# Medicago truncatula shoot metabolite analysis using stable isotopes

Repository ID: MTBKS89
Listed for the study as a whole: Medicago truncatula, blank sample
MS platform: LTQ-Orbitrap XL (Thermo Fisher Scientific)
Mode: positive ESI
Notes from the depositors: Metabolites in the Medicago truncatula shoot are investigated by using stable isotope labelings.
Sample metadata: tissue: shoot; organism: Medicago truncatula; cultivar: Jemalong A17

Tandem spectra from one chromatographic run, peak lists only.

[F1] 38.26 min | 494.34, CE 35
very strong (70-100%)	353.46
strong (30-70%)	352.39
medium (10-30%)	354.42
weak (0-10%)	355.39,478.34

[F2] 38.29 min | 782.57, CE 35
very strong (70-100%)	722.39
strong (30-70%)	723.38
medium (10-30%)	502.34,598.65,721.41
weak (0-10%)	520.44,597.68,599.54

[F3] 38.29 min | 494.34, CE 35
very strong (70-100%)	353.42
strong (30-70%)	352.37,354.39
weak (0-10%)	355.42,478.45

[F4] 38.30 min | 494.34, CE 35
very strong (70-100%)	352.41
strong (30-70%)	353.44
medium (10-30%)	351.40
weak (0-10%)	354.52,477.36

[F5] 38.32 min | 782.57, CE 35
very strong (70-100%)	722.46
strong (30-70%)	723.50
medium (10-30%)	502.46,598.47,721.57
weak (0-10%)	520.37,597.55,599.57,763.97

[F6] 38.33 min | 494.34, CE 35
very strong (70-100%)	353.40
strong (30-70%)	354.37
medium (10-30%)	352.51
weak (0-10%)	355.33,478.40

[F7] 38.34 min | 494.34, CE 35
very strong (70-100%)	352.38
strong (30-70%)	353.39
medium (10-30%)	351.42
weak (0-10%)	354.43,477.39

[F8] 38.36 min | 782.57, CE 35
very strong (70-100%)	722.38
strong (30-70%)	723.50
medium (10-30%)	502.48,520.26,598.58
weak (0-10%)	525.35,599.61,721.20,737.78,764.71

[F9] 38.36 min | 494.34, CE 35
very strong (70-100%)	353.36
strong (30-70%)	354.37
medium (10-30%)	352.64
weak (0-10%)	355.41,478.30

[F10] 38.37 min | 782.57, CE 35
very strong (70-100%)	723.89
strong (30-70%)	409.05,520.55,521.50,534.28,583.36,599.21,600.36,685.63,703.44,714.55,765.50
medium (10-30%)	365.42,503.60,506.18,642.65,675.51,696.49

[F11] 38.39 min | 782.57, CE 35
very strong (70-100%)	722.52
strong (30-70%)	723.47
medium (10-30%)	502.42,598.65,721.91
weak (0-10%)	520.44,597.60

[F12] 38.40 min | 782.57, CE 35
very strong (70-100%)	723.88,724.72,765.74
strong (30-70%)	502.72,503.60,520.44,722.99
medium (10-30%)	348.36,369.19,495.42,586.98,600.57,616.58,629.57,671.17,696.43,737.44,738.26

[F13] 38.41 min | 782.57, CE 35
very strong (70-100%)	766.21
strong (30-70%)	502.39,520.32,643.66,725.48
medium (10-30%)	504.70,522.03,601.54,617.22,636.34,661.85,691.37,720.83,724.63,738.42,739.38,740.21,776.17

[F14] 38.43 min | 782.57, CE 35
very strong (70-100%)	722.56
medium (10-30%)	502.42,598.56,723.56
weak (0-10%)	520.48,599.65,721.71,764.19

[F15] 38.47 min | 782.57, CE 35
very strong (70-100%)	722.34
medium (10-30%)	502.38,598.58,723.49
weak (0-10%)	597.92,599.69

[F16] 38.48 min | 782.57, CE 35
very strong (70-100%)	502.58,520.43,643.41
strong (30-70%)	504.58,509.28,599.70,725.53,766.39
medium (10-30%)	337.13,348.36,461.14,466.36,494.47,575.60,676.26,682.39,752.13,761.48

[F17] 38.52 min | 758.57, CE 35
very strong (70-100%)	503.55
strong (30-70%)	478.42,479.65,496.24,497.62,502.68,521.32,697.10
medium (10-30%)	266.31,353.24,481.40,575.54,613.57,714.72,727.72,736.55,737.51,741.60

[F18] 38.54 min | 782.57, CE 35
very strong (70-100%)	722.54
medium (10-30%)	502.51,598.62,721.91,723.42
weak (0-10%)	520.57,597.50,599.50

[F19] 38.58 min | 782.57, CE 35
very strong (70-100%)	722.52
medium (10-30%)	721.81,723.57
weak (0-10%)	502.51,520.52,598.56,599.57,764.43

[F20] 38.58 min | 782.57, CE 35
very strong (70-100%)	723.92
medium (10-30%)	453.11,502.45,503.37,520.84,521.62,569.86,582.26,591.32,600.65,683.66,698.57,705.37,724.63,737.93,738.95,765.36
weak (0-10%)	723.05

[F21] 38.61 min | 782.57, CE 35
very strong (70-100%)	722.46
strong (30-70%)	723.59
medium (10-30%)	502.51,598.45,599.57,721.75
weak (0-10%)	520.34,695.31,764.85

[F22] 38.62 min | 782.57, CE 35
very strong (70-100%)	723.56,724.52,765.34
strong (30-70%)	503.40,520.38,583.35,737.65
medium (10-30%)	333.14,363.25,502.32,521.42,527.32,595.33,609.56,633.11,642.22,653.64,665.73

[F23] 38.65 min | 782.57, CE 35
very strong (70-100%)	722.48
medium (10-30%)	520.46,598.74,723.58
weak (0-10%)	502.57,598.02,599.64,721.36

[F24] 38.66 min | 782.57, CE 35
very strong (70-100%)	521.70
strong (30-70%)	486.15,502.08,503.56,504.60,522.64,586.11,643.48,658.65,725.35,752.36,766.78
medium (10-30%)	673.97,686.77,703.86,740.39,743.11,766.08

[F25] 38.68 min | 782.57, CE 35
very strong (70-100%)	722.43
medium (10-30%)	502.50,598.54,723.41
weak (0-10%)	520.56,721.25

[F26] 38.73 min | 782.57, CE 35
very strong (70-100%)	503.51,724.20
strong (30-70%)	471.10,642.65,700.24,765.37
medium (10-30%)	317.65,398.57,502.72,520.22,586.80,600.39,615.88,691.30,722.39,723.48,751.74,753.43

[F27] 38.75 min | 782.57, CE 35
very strong (70-100%)	722.45
medium (10-30%)	721.57,723.57
weak (0-10%)	502.54,520.40,598.63

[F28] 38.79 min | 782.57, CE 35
very strong (70-100%)	722.46
medium (10-30%)	598.62,721.40,723.46
weak (0-10%)	502.50,599.64

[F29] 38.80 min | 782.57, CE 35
very strong (70-100%)	503.48,765.56
strong (30-70%)	502.59,520.39,521.37,524.66,600.26,660.12,698.21,723.57,724.79,746.48
medium (10-30%)	365.29,421.50,447.42,683.76,717.58,722.12

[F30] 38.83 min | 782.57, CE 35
very strong (70-100%)	722.44
strong (30-70%)	723.43
medium (10-30%)	502.38,721.71
weak (0-10%)	520.46,597.55,598.54,599.58

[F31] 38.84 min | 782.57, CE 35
very strong (70-100%)	643.63,689.88,724.56
strong (30-70%)	461.34,500.70,502.24,521.69,578.73,590.63,725.51,728.54,755.19,766.41
medium (10-30%)	482.02,504.51,508.56,522.62,740.27

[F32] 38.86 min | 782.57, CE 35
very strong (70-100%)	722.44
strong (30-70%)	723.51
medium (10-30%)	598.54
weak (0-10%)	502.45,520.36,597.59,599.62,721.49

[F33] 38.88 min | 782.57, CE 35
very strong (70-100%)	520.61,686.57
strong (30-70%)	504.55,555.40,599.26,611.04,654.39,699.21,725.28,737.98,752.56,766.56
medium (10-30%)	522.33,531.40,575.72,643.54,692.55,763.37

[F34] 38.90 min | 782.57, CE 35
very strong (70-100%)	722.41
medium (10-30%)	598.55,721.58,723.42
weak (0-10%)	502.52

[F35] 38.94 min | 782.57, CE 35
very strong (70-100%)	722.48
strong (30-70%)	721.83,723.57
medium (10-30%)	502.57,598.54
weak (0-10%)	520.47,599.59

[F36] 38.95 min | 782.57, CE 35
very strong (70-100%)	504.53,599.38,725.45,766.37,767.43
strong (30-70%)	503.81,539.61,594.37,601.49,611.35,647.54,656.06,699.19,700.43,724.58,746.59,748.77,755.39

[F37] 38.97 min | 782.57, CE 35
very strong (70-100%)	722.50
medium (10-30%)	502.46,598.55,721.50,723.47
weak (0-10%)	520.51,599.53,764.64

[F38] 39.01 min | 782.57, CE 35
very strong (70-100%)	722.43
strong (30-70%)	723.48
medium (10-30%)	502.52,598.70,721.43
weak (0-10%)	520.36,597.95,599.68

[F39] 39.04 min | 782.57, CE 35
very strong (70-100%)	722.31
medium (10-30%)	723.43
weak (0-10%)	502.42,520.46,598.53

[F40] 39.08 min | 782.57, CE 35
very strong (70-100%)	722.52
strong (30-70%)	723.60
medium (10-30%)	598.52,721.81
weak (0-10%)	502.42,520.47,597.56,599.50

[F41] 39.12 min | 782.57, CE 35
very strong (70-100%)	724.51
strong (30-70%)	502.51,503.54,520.73,537.50,642.52,723.55,729.33,765.46
medium (10-30%)	447.40,521.61,550.82,553.29,597.52,627.32,671.90,698.65,750.24

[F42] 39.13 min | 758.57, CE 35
very strong (70-100%)	503.59,741.85
strong (30-70%)	478.39,479.58,496.56,497.50,502.70,521.34,619.58
medium (10-30%)	353.40,455.40,457.48,519.56,546.22,587.96,656.07,714.33,733.56

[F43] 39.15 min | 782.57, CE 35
very strong (70-100%)	722.47
medium (10-30%)	502.46,598.51,721.79,723.29
weak (0-10%)	520.53,599.59

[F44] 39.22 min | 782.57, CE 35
very strong (70-100%)	722.49
strong (30-70%)	721.86,723.38
medium (10-30%)	502.50,598.55
weak (0-10%)	599.52

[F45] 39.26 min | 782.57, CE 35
very strong (70-100%)	722.41
medium (10-30%)	502.51,598.44,721.67,723.49
weak (0-10%)	599.59

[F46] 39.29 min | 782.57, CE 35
very strong (70-100%)	722.30
strong (30-70%)	723.51
medium (10-30%)	598.58
weak (0-10%)	502.48,520.42

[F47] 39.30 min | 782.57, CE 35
very strong (70-100%)	724.59
strong (30-70%)	723.24
medium (10-30%)	335.34,451.87,457.54,502.54,503.42,519.85,520.72,599.41,685.69,698.33,719.37,721.37,735.41
weak (0-10%)	553.32,577.55,611.68

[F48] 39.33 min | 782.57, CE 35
very strong (70-100%)	722.37
strong (30-70%)	723.43
medium (10-30%)	502.32,599.38,721.18
weak (0-10%)	520.49,598.03,670.51

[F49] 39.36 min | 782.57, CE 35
very strong (70-100%)	722.46
strong (30-70%)	723.50
medium (10-30%)	502.50,598.48,721.72
weak (0-10%)	520.39,599.56

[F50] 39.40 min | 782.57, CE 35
very strong (70-100%)	722.51
strong (30-70%)	723.50
medium (10-30%)	598.54,721.76
weak (0-10%)	502.38,520.51,575.57,599.51

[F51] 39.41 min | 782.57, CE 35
very strong (70-100%)	502.36,504.38,599.54,723.98,724.75,766.41,767.31
strong (30-70%)	456.18,458.54,500.38,503.50,521.56,522.66,575.50,601.66,681.80,752.14
medium (10-30%)	404.56

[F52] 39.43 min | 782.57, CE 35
very strong (70-100%)	722.46
strong (30-70%)	723.38
medium (10-30%)	502.37,598.52,721.75
weak (0-10%)	520.46,597.69,599.42

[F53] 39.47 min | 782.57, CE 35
very strong (70-100%)	722.37
medium (10-30%)	502.43,598.62,723.32
weak (0-10%)	520.35,597.93,599.54

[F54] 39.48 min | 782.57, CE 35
very strong (70-100%)	723.39
strong (30-70%)	502.62,503.52,521.52,724.48,765.19
medium (10-30%)	273.46,317.30,365.39,405.61,458.40,486.81,520.43,615.58,642.26,685.57,709.08,737.63

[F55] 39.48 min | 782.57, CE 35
very strong (70-100%)	504.23
strong (30-70%)	520.55,522.48,599.75,724.77
medium (10-30%)	349.43,350.45,461.41,601.07,603.21,612.63,643.75,656.35,672.44,680.99,738.67,752.20,766.43

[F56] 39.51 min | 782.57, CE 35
very strong (70-100%)	722.32
strong (30-70%)	723.51
medium (10-30%)	598.51
weak (0-10%)	502.42,520.46,603.40

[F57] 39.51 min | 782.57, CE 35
very strong (70-100%)	724.57
strong (30-70%)	604.44,723.28
medium (10-30%)	473.54,495.15,502.38,520.28,521.41,574.55,600.61,603.26,611.54,642.51,716.43,737.59,739.13,750.85,765.16

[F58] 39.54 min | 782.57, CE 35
very strong (70-100%)	722.52
strong (30-70%)	723.42
medium (10-30%)	502.21,520.45,598.64,603.27,721.77
weak (0-10%)	597.67,599.55,763.99

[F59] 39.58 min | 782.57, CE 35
very strong (70-100%)	724.36
strong (30-70%)	503.53,520.43,723.41
medium (10-30%)	346.04,381.33,435.41,457.34,479.40,521.35,586.72,604.43,616.83,685.42,698.58,765.42
weak (0-10%)	355.47,724.97

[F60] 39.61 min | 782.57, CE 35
very strong (70-100%)	722.44
strong (30-70%)	723.52
medium (10-30%)	502.35,598.64,603.37,721.48
weak (0-10%)	520.51,597.62,599.50
